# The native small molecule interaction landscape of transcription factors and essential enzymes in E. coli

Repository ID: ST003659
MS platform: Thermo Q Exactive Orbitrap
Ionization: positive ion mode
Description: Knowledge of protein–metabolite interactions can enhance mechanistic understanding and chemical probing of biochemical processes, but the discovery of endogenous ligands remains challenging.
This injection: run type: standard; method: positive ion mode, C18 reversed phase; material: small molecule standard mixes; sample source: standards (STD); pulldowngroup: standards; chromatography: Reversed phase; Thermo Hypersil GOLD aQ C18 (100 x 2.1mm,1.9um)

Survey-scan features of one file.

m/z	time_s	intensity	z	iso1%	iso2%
335.219	497	4.3e4	-	-	-
753.419	498	2.0e5	1	48	-
513.507	498	1.7e5	-	-	-
551.324	498	1.7e5	-	-	-
767.375	498	1.5e5	-	-	-
251.046	498	1.3e5	-	-	-
762.559	498	1.3e5	-	-	-
743.394	498	1.2e5	-	-	-
762.382	498	9.9e4	-	-	-
803.447	498	9.3e4	-	-	-
745.504	498	9.0e4	-	-	-
804.380	498	8.1e4	-	-	-
670.411	498	8.1e4	-	-	-
669.461	498	8.1e4	-	-	-
259.245	498	7.2e4	-	-	-
383.370	498	7.0e4	-	-	-
607.614	498	6.8e4	-	-	-
257.151	498	6.6e4	-	-	-
262.237	498	5.1e4	-	-	-
341.267	498	5.1e4	-	-	-
339.178	498	4.7e4	-	-	-
748.540	499	2.2e5	1	56	-
430.913	499	2.0e5	-	-	-
362.925	499	1.5e5	-	-	-
371.334	499	1.1e5	-	-	-
662.445	499	1.0e5	-	-	-
535.520	499	7.2e4	-	-	-
227.128	499	6.9e4	-	-	-
367.300	499	6.5e4	-	-	-
732.616	499	6.5e4	-	-	-
637.588	499	6.4e4	-	-	-
286.930	499	6.1e4	-	-	-
355.272	499	6.0e4	-	-	-
180.102	499	5.4e4	-	-	-
974.899	499	5.1e4	-	-	-
323.220	499	5.1e4	-	-	-
377.325	499	4.4e4	-	-	-
445.120	500	5.1e4	-	-	-
464.373	500	3.6e4	-	-	-
498.902	501	5.5e4	-	-	-
901.804	501	5.0e4	-	-	-
545.501	502	2.2e5	1	32	-
221.154	502	5.5e4	-	-	-
655.646	502	5.3e4	-	-	-
285.130	502	5.2e4	-	-	-
437.435	502	3.9e4	-	-	-
661.437	503	6.6e4	-	-	-
681.444	504	2.1e5	1	45	-
167.070	504	5.1e4	-	-	-
179.143	504	3.6e4	-	-	-
193.131	505	4.7e4	-	-	-
267.232	505	4.6e4	-	-	-
273.109	505	4.1e4	-	-	-
245.078	506	4.4e4	-	-	-
353.340	506	4.3e4	-	-	-
323.183	507	3.9e4	-	-	-
329.157	507	3.3e4	-	-	-
563.576	508	7.9e4	-	-	-
429.373	508	7.3e4	-	-	-
494.191	508	4.4e4	-	-	-
207.174	508	4.3e4	-	-	-
271.226	508	4.3e4	-	-	-
197.117	508	4.1e4	-	-	-
758.222	509	2.2e5	1	76	58
155.107	510	3.9e4	-	-	-
169.122	510	3.8e4	-	-	-
311.220	512	4.2e4	-	-	-
699.596	513	6.4e4	-	-	-
721.575	513	5.0e4	-	-	-
651.651	514	3.8e4	-	-	-
219.138	515	3.6e4	-	-	-
158.964	516	1.0e5	-	-	-
279.193	516	5.3e4	-	-	-
369.351	516	5.0e4	-	-	-
257.151	516	5.0e4	-	-	-
218.919	516	4.5e4	-	-	-
291.194	516	4.3e4	-	-	-
702.536	516	4.1e4	-	-	-
571.461	517	5.5e4	-	-	-
499.827	517	5.4e4	-	-	-
198.185	517	4.5e4	-	-	-
907.953	517	4.2e4	-	-	-
535.520	518	6.7e4	-	-	-
357.208	518	5.8e4	-	-	-
573.495	518	4.9e4	-	-	-
661.536	518	4.7e4	-	-	-
193.158	518	4.6e4	-	-	-
191.179	518	4.3e4	-	-	-
163.075	518	4.3e4	-	-	-
177.054	518	3.9e4	-	-	-
372.347	518	3.8e4	-	-	-
678.463	519	2.0e5	1	59	-
299.305	519	1.7e5	-	-	-
632.456	519	1.4e5	1	53	-
537.205	519	1.2e5	-	-	-
372.373	519	1.2e5	-	-	-
622.625	519	1.0e5	-	-	-
543.542	519	9.6e4	-	-	-
665.486	519	8.8e4	-	-	-
498.900	519	6.6e4	-	-	-
551.514	519	6.5e4	-	-	-
286.931	519	5.8e4	-	-	-
309.326	519	5.7e4	-	-	-
272.951	519	5.2e4	-	-	-
167.143	519	4.4e4	-	-	-
339.251	519	3.8e4	-	-	-
537.868	520	9.6e4	-	-	-
337.272	520	5.7e4	-	-	-
299.258	520	4.7e4	-	-	-
254.247	521	7.0e4	-	-	-
283.225	521	4.9e4	-	-	-
223.205	521	4.3e4	-	-	-
469.328	521	3.9e4	-	-	-
160.953	521	3.6e4	-	-	-
644.494	522	5.5e4	-	-	-
291.229	522	5.0e4	-	-	-
469.392	522	4.0e4	-	-	-
164.115	522	3.5e4	-	-	-
185.114	523	5.3e4	-	-	-
318.957	523	4.8e4	-	-	-
275.163	523	4.6e4	-	-	-
221.154	523	4.5e4	-	-	-
221.190	523	4.4e4	-	-	-
497.148	523	4.3e4	-	-	-
320.256	523	3.7e4	-	-	-
253.180	524	4.5e4	-	-	-
169.122	524	4.5e4	-	-	-
383.333	524	4.0e4	-	-	-
439.230	525	4.5e4	-	-	-
271.226	525	4.2e4	-	-	-
439.382	525	3.9e4	-	-	-
306.276	525	3.5e4	-	-	-
409.311	526	5.3e4	-	-	-
523.471	527	5.2e4	-	-	-
209.190	527	4.5e4	-	-	-
177.055	527	3.7e4	-	-	-
515.413	528	1.0e5	-	-	-
397.311	528	5.2e4	-	-	-
367.173	528	5.0e4	-	-	-
225.149	528	4.5e4	-	-	-
191.107	528	4.2e4	-	-	-
593.549	528	4.2e4	-	-	-
283.226	529	3.9e4	-	-	-
235.205	529	3.7e4	-	-	-
376.342	531	5.0e4	-	-	-
325.272	531	4.2e4	-	-	-
285.279	531	4.1e4	-	-	-
185.154	531	4.0e4	-	-	-
258.279	531	4.0e4	-	-	-
513.419	531	3.7e4	-	-	-
585.533	532	9.5e4	1	51	-
293.246	532	4.1e4	-	-	-
327.289	533	5.0e4	-	-	-
167.071	533	4.5e4	-	-	-
163.075	533	4.2e4	-	-	-
253.253	533	4.0e4	-	-	-
269.174	533	3.5e4	-	-	-
549.537	534	6.7e4	-	-	-
369.352	534	3.5e4	-	-	-
353.341	535	3.7e4	-	-	-
444.338	536	3.5e4	-	-	-
205.122	537	3.3e4	-	-	-
832.241	538	1.2e5	1	67	56
181.086	538	5.3e4	-	-	-
310.237	538	3.4e4	-	-	-
772.274	539	1.0e5	1	64	55
365.285	539	4.2e4	-	-	-
180.102	539	4.0e4	-	-	-
763.379	540	3.2e4	-	-	-
596.611	541	1.3e5	1	38	-
357.209	541	3.7e4	-	-	-
323.952	541	3.7e4	-	-	-
291.230	542	4.2e4	-	-	-
221.190	542	3.6e4	-	-	-
494.191	543	3.7e4	-	-	-
394.256	543	3.6e4	-	-	-
556.530	544	8.1e4	-	-	-
339.199	545	4.0e4	-	-	-
615.490	546	3.3e4	-	-	-
416.214	547	3.7e4	-	-	-
177.993	548	4.9e4	-	-	-
475.298	548	3.9e4	-	-	-
643.612	550	1.4e5	1	51	-
299.147	550	4.1e4	-	-	-
441.210	551	3.2e4	-	-	-
308.973	552	5.2e4	-	-	-
285.279	552	3.6e4	-	-	-
271.227	552	3.2e4	-	-	-
174.032	552	3.0e4	-	-	-
679.430	554	4.7e4	-	-	-
306.941	554	3.4e4	-	-	-
193.970	555	4.3e4	-	-	-
253.253	555	3.6e4	-	-	-
281.100	555	3.3e4	-	-	-
226.180	555	3.2e4	-	-	-
310.236	556	3.3e4	-	-	-
181.085	558	4.4e4	-	-	-
337.932	558	3.8e4	-	-	-
459.303	559	3.5e4	-	-	-
355.173	560	5.3e4	-	-	-
